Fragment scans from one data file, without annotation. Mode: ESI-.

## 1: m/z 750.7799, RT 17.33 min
{"mz_array": [62.916,66.069,105.100,113.055,162.061,194.946,216.928,223.195,336.887,402.815,420.824,438.838,456.847,483.936,632.111], "intensity_array": [10,9,10,13,13,21,22,14,14,14,62,26,100,14,15]}

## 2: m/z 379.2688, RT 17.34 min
{"mz_array": [62.989,99.881,123.957,139.007,239.168], "intensity_array": [44,49,41,100,47]}

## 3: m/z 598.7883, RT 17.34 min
{"mz_array": [100.994,160.137,201.225,259.188,424.797,526.744], "intensity_array": [48,40,43,45,100,93]}

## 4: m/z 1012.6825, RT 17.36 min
{"mz_array": [111.107,116.126,155.943,176.038,197.845,216.931,546.698,566.738,620.768], "intensity_array": [55,55,57,62,55,81,65,76,100]}

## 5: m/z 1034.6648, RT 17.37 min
{"mz_array": [120.135,142.935,161.046,195.117,231.088,254.280,266.049,270.269,451.391,668.693,682.703,747.269], "intensity_array": [58,61,70,66,80,66,63,73,67,100,68,70]}

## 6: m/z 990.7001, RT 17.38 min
{"mz_array": [133.157,194.945,320.722,544.754,555.843,556.637,598.786,701.929,922.703,960.437], "intensity_array": [22,23,25,45,28,30,100,28,29,26]}

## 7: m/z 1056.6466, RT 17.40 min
{"mz_array": [178.128,252.257,614.039,708.685], "intensity_array": [69,69,73,100]}

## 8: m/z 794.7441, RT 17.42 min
{"mz_array": [63.048,96.970,115.976,121.891,135.135,176.937,185.090,198.919,224.182,293.753,464.789,471.156,482.802,526.747,544.756,562.765,580.776,598.789], "intensity_array": [15,68,15,13,13,15,14,19,18,18,63,15,26,60,100,59,28,33]}

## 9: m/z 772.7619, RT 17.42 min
{"mz_array": [53.987,96.970,129.931,176.935,180.092,190.177,194.946,341.388,384.276,420.822,424.797,442.807,460.817,478.829,522.774,540.792,558.790,576.807,642.302], "intensity_array": [7,48,10,15,9,9,14,9,9,10,49,100,76,73,21,12,15,12,9]}

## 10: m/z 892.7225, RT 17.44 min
{"mz_array": [69.079,96.969,399.099,544.758,562.761,580.779,598.791,639.313,875.914], "intensity_array": [36,54,45,100,90,74,78,51,54]}

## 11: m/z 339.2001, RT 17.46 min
{"mz_array": [76.873,96.970,98.974,163.114,198.918,218.935,302.871,339.200], "intensity_array": [3,5,4,4,4,5,5,100]}

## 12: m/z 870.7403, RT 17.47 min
{"mz_array": [66.895,75.080,176.938,407.938,442.812,460.817,478.830,512.055,547.567,552.036,558.800,576.808], "intensity_array": [44,38,65,48,72,100,71,55,61,60,66,96]}

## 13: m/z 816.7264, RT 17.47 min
{"mz_array": [78.959,96.970,114.921,123.894,271.974,369.145,450.165,548.727,566.737,577.148,584.747,602.759,664.711], "intensity_array": [22,46,22,22,24,23,26,26,100,24,53,43,29]}

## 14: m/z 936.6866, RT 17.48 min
{"mz_array": [96.970,116.052,136.959,668.699,686.691,704.706,722.725], "intensity_array": [56,50,52,75,76,62,100]}

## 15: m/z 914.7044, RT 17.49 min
{"mz_array": [194.946,324.106,504.053,548.741,566.739,581.554,620.774], "intensity_array": [25,24,25,29,100,21,32]}

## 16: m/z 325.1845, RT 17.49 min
{"mz_array": [52.062,74.941,87.936,165.044,183.012,215.853,325.184], "intensity_array": [1,1,1,1,2,1,100]}

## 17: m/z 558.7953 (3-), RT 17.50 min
{"mz_array": [121.008,132.347,142.870,165.799,459.032,504.775,522.772,749.803], "intensity_array": [35,36,39,47,64,77,100,73]}

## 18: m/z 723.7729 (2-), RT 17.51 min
{"mz_array": [138.106,152.980,154.738,176.936,194.946,275.535,282.975,299.294,303.705,406.257,686.693,770.644,860.696,974.222,1361.484], "intensity_array": [18,18,17,71,100,18,17,19,17,18,21,23,29,25,23]}

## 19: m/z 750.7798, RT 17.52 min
{"mz_array": [58.975,107.131,173.090,194.947,216.928,318.876,337.251,402.815,406.946,420.824,438.838,456.848,523.049], "intensity_array": [14,13,13,19,23,23,16,14,14,30,29,100,15]}

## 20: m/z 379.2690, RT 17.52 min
{"mz_array": [53.027,139.007,164.175,242.775,319.698], "intensity_array": [46,100,67,61,80]}

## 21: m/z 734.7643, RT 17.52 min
{"mz_array": [96.970,176.936,194.946,290.869,455.477], "intensity_array": [100,23,20,16,19]}

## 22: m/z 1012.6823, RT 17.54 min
{"mz_array": [106.902,262.051,291.358,296.962,652.614,752.048], "intensity_array": [75,62,82,67,74,100]}

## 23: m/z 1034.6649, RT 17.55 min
{"mz_array": [299.075,668.687,686.697,787.715,952.363], "intensity_array": [66,100,85,71,78]}

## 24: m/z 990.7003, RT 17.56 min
{"mz_array": [96.969,107.894,272.959,523.412,544.758,574.474,598.794,668.826], "intensity_array": [31,26,30,34,44,32,100,34]}

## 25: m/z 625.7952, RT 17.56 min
{"mz_array": [78.959,96.970,176.936,492.512], "intensity_array": [27,100,20,12]}

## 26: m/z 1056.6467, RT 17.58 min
{"mz_array": [120.952,533.502,690.659,788.652,917.225], "intensity_array": [58,91,75,100,79]}

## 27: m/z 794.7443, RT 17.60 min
{"mz_array": [78.959,96.970,134.166,164.997,247.931,307.824,442.810,464.789,526.744,544.755,562.765,580.777,598.788,629.854], "intensity_array": [17,82,15,14,20,17,26,82,100,96,28,70,39,18]}

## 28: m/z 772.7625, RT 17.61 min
{"mz_array": [67.922,78.959,96.970,125.864,216.927,239.280,424.798,442.808,454.706,460.819,478.829,576.805], "intensity_array": [7,7,28,7,9,9,33,100,10,80,75,33]}

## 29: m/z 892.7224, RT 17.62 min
{"mz_array": [91.933,96.969,100.911,139.927,323.232,401.140,478.280,526.749,544.758,562.768,580.785,598.788,750.447,761.410], "intensity_array": [17,69,15,16,19,18,18,22,100,22,34,65,18,22]}

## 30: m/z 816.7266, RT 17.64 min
{"mz_array": [96.970,148.916,216.930,268.144,358.083,389.970,548.722,566.739,584.750,602.760,646.705], "intensity_array": [99,44,52,44,52,47,99,85,90,100,79]}

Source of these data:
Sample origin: Homo sapiens
Acquired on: Thermo Q Exactive Orbitrap
Material: LNCaP AI cells
Extract: butanol-methanol (1:1)
Strain: LNCaP AI
Method: negative polarity, reversed-phase C18
Sample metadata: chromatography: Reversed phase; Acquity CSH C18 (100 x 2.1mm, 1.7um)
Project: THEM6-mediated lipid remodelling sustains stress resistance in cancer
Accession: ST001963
